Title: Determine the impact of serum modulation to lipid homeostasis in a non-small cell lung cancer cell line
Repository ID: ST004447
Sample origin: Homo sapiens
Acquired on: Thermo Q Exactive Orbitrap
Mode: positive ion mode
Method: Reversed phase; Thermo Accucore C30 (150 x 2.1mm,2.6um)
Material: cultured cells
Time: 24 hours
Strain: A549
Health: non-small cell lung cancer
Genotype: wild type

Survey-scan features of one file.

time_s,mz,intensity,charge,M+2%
1189,831.658,1.9e5,1,96
1189,769.615,1.8e5,-,-
1189,563.516,1.4e5,-,-
1189,341.100,1.3e5,-,-
1189,817.683,1.2e5,-,-
1189,957.269,1.1e5,1,-
1189,380.241,1.1e5,-,-
1190,802.633,6.6e5,1,36
1190,805.643,4.1e5,1,70
1190,773.654,2.9e5,1,-
1190,846.638,2.1e5,-,-
1190,475.462,2.0e5,-,-
1190,829.651,1.6e5,1,-
1190,371.326,1.4e5,-,-
1190,768.616,1.2e5,-,-
1190,743.619,5.9e5,1,108
1190,742.617,5.1e5,-,-
1190,664.697,3.8e5,1,-
1190,751.645,1.8e5,-,-
1190,493.460,1.5e5,-,-
1190,765.602,1.4e5,1,88
1190,892.680,1.3e5,1,-
1190,254.161,1.3e5,-,-
1190,704.559,1.2e5,-,-
1190,809.655,1.2e5,-,-
1191,752.557,1.1e6,1,12
1191,747.632,5.6e5,1,58
1191,740.608,2.6e5,-,-
1191,739.605,2.3e5,-,-
1192,741.612,3.5e5,-,-
1192,774.538,3.0e5,1,-
1192,755.566,3.0e5,1,37
1192,798.637,7.4e5,-,-
1192,794.604,5.3e5,1,-
1192,826.676,2.5e5,1,-
1192,1280.332,2.0e5,1,-
1192,535.502,1.5e5,-,-
1192,806.606,1.2e5,-,-
1192,750.643,1.1e5,-,-
1193,791.686,2.3e5,-,-
1193,790.682,2.2e5,-,-
1193,781.652,2.1e5,-,-
1193,800.643,1.5e5,-,-
1193,787.671,5.5e5,-,-
1193,322.077,1.7e5,-,-
1193,801.646,1.5e5,-,-
1194,332.321,4.3e5,-,-
1194,676.532,4.0e5,1,-
1195,782.654,4.4e5,-,-
1195,620.566,4.0e5,1,-
1195,614.574,4.0e5,-,-
1195,368.321,3.9e5,-,-
1195,799.640,3.2e5,-,-
1195,654.597,3.1e5,-,-
1195,780.649,2.3e5,-,-
1195,1279.331,2.1e5,-,-
1195,1278.330,1.6e5,-,-
1195,683.635,1.6e5,-,-
1195,642.597,1.5e5,-,-
1195,607.611,1.1e6,1,-
1195,617.645,1.1e6,1,-
1195,605.605,1.1e6,1,-
1195,586.540,9.2e5,1,-
1195,324.310,7.9e5,-,-
1195,594.577,7.7e5,1,-
1195,780.590,6.6e5,-,-
1195,597.577,6.3e5,1,-
1195,636.576,6.2e5,-,-
1195,313.274,5.5e5,-,-
1195,551.504,5.4e5,1,-
1195,588.557,5.0e5,1,-
1195,620.593,4.7e5,-,-
1195,619.651,4.7e5,-,-
1195,633.566,4.6e5,-,-
1195,332.337,4.2e5,-,-
1195,758.650,4.0e5,-,-
1195,576.587,3.8e5,1,-
1195,322.304,3.8e5,-,-
1195,580.601,3.5e5,-,-
1195,325.314,3.3e5,-,-
1195,604.540,3.3e5,1,-
1195,589.553,3.1e5,-,-
1195,591.496,2.8e5,1,-
1195,698.593,2.8e5,-,-
1195,566.555,2.7e5,1,86
1195,595.570,2.2e5,-,-
1195,564.548,2.0e5,-,-
1195,323.307,1.8e5,-,-
1195,562.541,1.5e5,-,-
1195,602.533,1.3e5,-,-
1195,1228.154,1.2e5,-,-
1196,599.584,1.1e6,1,-
1196,634.569,9.8e5,1,-
1196,630.556,9.7e5,1,-
1196,592.570,9.7e5,1,-
1196,622.589,8.8e5,-,-
1196,590.564,6.5e5,-,-
1196,580.529,5.9e5,1,-
1196,618.587,5.3e5,-,-
1196,608.553,5.1e5,1,-
1196,591.566,4.4e5,-,-
1196,578.594,4.3e5,1,-
1196,596.584,4.2e5,-,-
1196,647.673,4.2e5,-,-
1196,629.553,4.2e5,-,-
1196,574.580,3.3e5,1,-
1196,358.353,3.1e5,-,-
1196,610.560,2.8e5,-,-
1196,616.580,2.6e5,-,-
1196,626.543,2.6e5,-,-
1196,350.326,2.6e5,-,-
1196,572.573,2.5e5,1,-
1196,570.566,2.1e5,-,-
1196,582.607,2.1e5,-,-
1196,320.297,1.6e5,-,-
1196,355.343,1.4e5,-,-
1196,619.579,5.9e5,-,-
1196,617.512,5.2e5,1,-
1196,646.610,4.5e5,-,-
1196,577.519,4.3e5,1,-
1196,644.604,3.7e5,1,-
1196,582.536,1.8e5,-,-
1196,622.601,1.5e5,-,-
1196,1244.142,1.1e5,-,-
1197,756.635,8.9e5,-,-
1197,606.546,8.2e5,1,-
1197,339.289,6.7e5,1,16
1197,628.550,6.1e5,-,-
1197,649.609,5.1e5,1,-
1197,648.617,3.3e5,-,-
1197,640.590,3.3e5,-,-
1197,781.594,3.2e5,-,-
1197,645.594,2.9e5,-,-
1197,647.601,2.8e5,-,-
1197,604.611,1.9e5,-,-
1197,602.605,1.3e5,-,-
1197,598.591,1.1e5,-,-
1197,632.562,1.1e6,-,-
1197,651.615,9.9e5,1,-
1197,620.522,7.7e5,1,27
1197,646.538,6.9e5,1,-
1197,356.346,5.1e5,-,-
1197,354.339,4.9e5,-,-
1197,665.662,4.5e5,1,99
1197,669.675,4.0e5,-,-
1197,620.583,3.9e5,-,-
1197,352.333,3.5e5,-,-
1197,661.648,3.3e5,1,93
1197,660.584,3.2e5,1,-
1197,671.682,3.1e5,-,-
1197,658.578,2.9e5,1,-
1197,603.536,2.6e5,-,-
1197,648.546,2.6e5,-,-
1197,643.528,2.5e5,-,-
1197,637.580,2.1e5,-,-
1197,627.547,2.0e5,-,-
1197,353.336,1.6e5,-,-
1197,654.565,1.5e5,-,-
1197,673.688,1.5e5,-,-
1197,664.598,1.4e5,-,-
1197,672.624,1.2e5,-,-
1197,249.133,1.2e5,-,-
1198,800.656,6.9e5,-,-
1198,662.571,3.3e5,1,-
1198,662.591,2.3e5,-,-
1198,665.582,1.9e5,-,-
1198,606.618,1.8e5,-,-
1198,656.572,1.7e5,1,-
1198,670.618,1.2e5,-,-
1199,661.628,1.3e5,-,-
1199,663.635,1.2e5,-,-
1199,848.653,6.4e5,-,-
1200,801.684,4.7e5,1,-
1200,608.625,2.6e5,-,-
1200,610.577,4.7e5,-,-
1200,591.621,1.4e5,-,-
1201,779.725,7.4e5,1,-
1201,626.635,4.8e5,-,-
1201,846.292,3.4e5,-,-
1201,847.291,3.3e5,1,-
1201,849.656,3.2e5,-,-
1201,804.737,1.5e5,-,-
1201,844.224,1.3e5,-,-
1201,773.705,1.0e6,1,-
1201,762.669,8.2e5,-,-
1201,772.701,3.7e5,-,-
1201,755.645,3.3e5,-,-
1201,850.251,1.2e5,-,-
1202,783.667,4.6e5,-,-
1202,844.721,4.4e5,-,-
1202,801.728,2.3e5,-,-
1202,611.580,2.1e5,-,-
1202,893.626,1.9e5,-,-
1202,665.461,1.2e5,-,-
1202,771.624,1.1e5,-,-
1203,775.711,1.1e6,1,89
1203,793.701,1.1e6,1,46
1203,759.659,1.0e6,1,-
1203,785.674,9.5e5,1,-
1203,796.620,5.0e5,1,-
1203,757.652,4.0e5,-,-
1203,810.682,3.3e5,1,-
1203,841.685,2.8e5,1,78
1203,839.771,4.5e5,1,85
1203,781.731,4.0e5,1,40
1203,847.796,2.6e5,1,55
1203,805.743,2.3e5,-,-
1203,797.715,2.3e5,-,-
1203,849.713,2.3e5,1,96
1203,847.707,2.1e5,1,-
1203,807.750,1.4e5,-,-
1203,852.641,1.4e5,-,-
1203,903.654,1.3e5,-,-
1203,832.664,1.2e5,-,-
1204,771.699,7.5e5,-,-
1204,835.756,6.7e5,1,67
1204,824.652,5.4e5,-,-
1204,845.724,2.6e5,-,-
1204,803.735,2.3e5,-,-
1204,799.722,1.8e5,1,-
1204,802.733,1.1e5,-,-
1204,730.531,1.1e5,-,-
1204,664.592,4.2e5,1,-
1204,839.679,4.1e5,1,-
1204,843.783,3.9e5,1,85
1204,845.700,1.8e5,-,-
1204,853.725,1.5e5,-,-
1204,630.332,1.2e5,-,-
1205,838.768,2.2e5,-,-
1205,646.581,1.3e5,-,-
1205,332.320,1.2e5,-,-
1206,686.574,1.1e6,1,-
1206,579.582,3.6e5,1,-
1206,702.548,1.7e5,-,-
1206,669.603,1.1e5,-,-
1207,475.414,2.4e5,-,-
1207,852.674,1.1e5,-,-
1207,851.638,2.3e5,-,-
1207,712.609,1.3e5,-,-
1208,832.700,6.1e5,-,-
1208,857.713,4.1e5,-,-
1208,826.680,3.1e5,-,-
1208,862.729,2.6e5,-,-
1208,854.703,2.1e5,-,-
1208,775.604,1.7e5,-,-
1208,799.628,1.5e5,-,-
1208,553.459,1.2e5,-,-
1208,847.680,9.9e5,1,-
1208,784.666,5.2e5,-,-
1208,850.668,5.0e5,-,-
1208,646.613,3.4e5,1,-
1208,850.690,3.4e5,-,-
1208,863.733,3.2e5,1,-
1208,860.723,2.9e5,-,-
1208,825.656,2.7e5,-,-
1208,838.720,2.3e5,-,-
1208,248.059,1.2e5,-,-
1208,537.166,1.1e5,-,-
1209,846.676,7.0e5,-,-
1209,844.669,6.6e5,-,-
1209,851.693,3.3e5,1,67
1209,800.616,3.2e5,1,-
1209,1353.350,1.9e5,1,88
1209,789.616,1.8e5,-,-
1209,849.757,1.7e5,1,69
1209,840.727,1.2e5,-,-
1209,819.774,1.2e5,-,-
1210,843.666,6.3e5,-,-
1210,774.602,3.6e5,-,-
1210,828.688,3.4e5,-,-
1210,827.685,3.4e5,-,-
1210,869.683,1.7e5,-,-
1210,841.729,1.6e5,1,-
1210,877.708,1.5e5,-,-
1210,821.735,1.3e5,-,-
1210,895.692,1.2e5,1,87
1210,849.686,7.3e5,-,-
1210,834.708,5.3e5,-,-
1210,859.719,4.6e5,-,-
1210,850.633,2.5e5,-,-
1210,798.705,1.8e5,-,-
1211,817.652,7.1e5,-,-
1211,839.700,5.6e5,1,29
1211,782.606,3.1e5,1,-
1211,858.716,3.0e5,-,-
1211,851.671,3.0e5,-,-
1211,856.710,2.5e5,-,-
1211,839.724,2.4e5,-,-
1211,815.761,1.9e5,1,81
1211,1352.349,1.7e5,-,-
1211,821.665,9.7e5,1,59
1211,845.673,8.6e5,-,-
1211,835.710,8.5e5,1,59
1211,818.655,6.0e5,-,-
1211,830.696,4.7e5,-,-
1211,861.727,4.3e5,-,-
1211,790.634,3.5e5,-,-
1211,868.679,3.4e5,-,-
1211,855.707,2.8e5,-,-
1211,825.679,2.7e5,-,-
1211,506.512,2.5e5,-,-
1211,871.688,2.4e5,-,-
1211,873.695,2.3e5,1,82
1211,872.692,2.2e5,-,-
1211,795.649,2.2e5,-,-
1211,865.740,2.1e5,-,-
1211,843.738,2.0e5,-,-
1211,809.697,2.0e5,1,-
1211,484.472,1.9e5,-,-
1211,845.746,1.8e5,-,-
1211,795.694,1.8e5,1,-
1211,794.644,1.7e5,-,-
1211,806.687,1.4e5,-,-
1211,870.686,1.4e5,-,-
1211,780.781,1.3e5,-,-
1211,776.607,1.2e5,-,-
1212,833.704,9.3e5,-,-
1212,819.659,8.6e5,1,-
1212,831.698,7.0e5,-,-
1212,829.693,5.0e5,-,-
1212,799.708,4.2e5,1,-
1212,797.702,3.4e5,-,-
1212,805.729,3.4e5,1,79
1212,847.750,1.9e5,-,-
1212,467.446,1.1e5,-,-
1212,791.682,5.6e5,1,-
1212,801.715,4.8e5,1,91
1212,807.690,2.5e5,-,-
1212,482.447,2.2e5,-,-
1212,805.681,1.7e5,-,-
1213,505.509,7.4e5,-,-
1213,811.658,2.0e5,-,-
1213,811.750,1.7e5,-,-
1213,809.742,1.5e5,-,-
1213,846.749,1.1e5,-,-
1214,498.470,2.3e5,-,-
1214,786.638,1.7e5,-,-
1214,811.705,1.4e5,-,-
1214,817.679,2.8e5,1,-
1215,481.443,7.3e5,-,-
1216,824.617,2.6e5,1,-
1216,793.688,1.8e5,-,-
1216,726.624,1.6e5,-,-
1218,1250.126,1.8e5,1,-
1218,635.553,1.5e5,-,-
1218,344.321,1.1e6,1,-
1218,332.321,1.1e6,1,-
1218,652.533,5.8e5,1,-
1218,630.598,3.5e5,-,-
1218,820.697,2.2e5,-,-
1219,659.634,2.2e5,-,-
1219,629.582,1.3e5,-,-
1219,614.576,1.7e5,-,-
1220,834.762,1.2e5,-,-
1221,489.478,2.3e5,-,-
1221,832.756,1.7e5,-,-
1222,920.311,2.1e5,1,66
1222,837.682,4.9e5,1,-
1224,740.640,3.8e5,1,15
1224,360.323,2.0e5,-,-
1225,736.755,2.1e5,1,-
1226,878.756,2.8e5,2,-
1226,878.257,1.5e5,-,-
1226,881.253,1.2e5,-,-
1227,310.310,1.5e5,-,-
1228,615.580,3.9e5,1,-
1228,369.352,2.1e5,-,-
1228,880.754,1.5e5,-,-
1228,638.656,1.4e5,-,-
1229,827.701,8.6e5,-,-
1229,558.489,2.4e5,-,-
1229,689.650,1.3e5,-,-
1229,477.465,1.1e5,-,-
1230,547.520,2.0e5,1,-
1230,829.708,1.5e5,-,-
1230,675.603,1.5e5,1,49
1231,339.289,2.4e5,-,-
1231,811.667,1.9e5,-,-
1231,651.532,1.2e5,1,-
1232,758.606,3.1e5,1,-
1232,706.744,3.0e5,1,-
1232,646.577,2.4e5,1,-
1232,361.274,1.2e5,-,-
1237,592.588,2.3e5,-,-
1237,620.589,1.8e5,-,-
1237,608.642,1.5e5,-,-
1237,606.635,1.4e5,-,-
1237,815.733,1.3e5,-,-
1237,676.576,1.1e5,-,-
1237,596.601,4.7e5,1,-
1237,598.608,4.3e5,1,-
1237,613.628,4.2e5,1,91
1237,600.615,2.2e5,-,-
1237,683.660,2.2e5,1,-
1237,609.614,2.1e5,1,-
1237,789.622,1.9e5,1,-
1237,687.673,1.8e5,-,-
1237,578.590,1.7e5,-,-
1237,606.542,1.7e5,1,-
1237,580.596,1.5e5,-,-
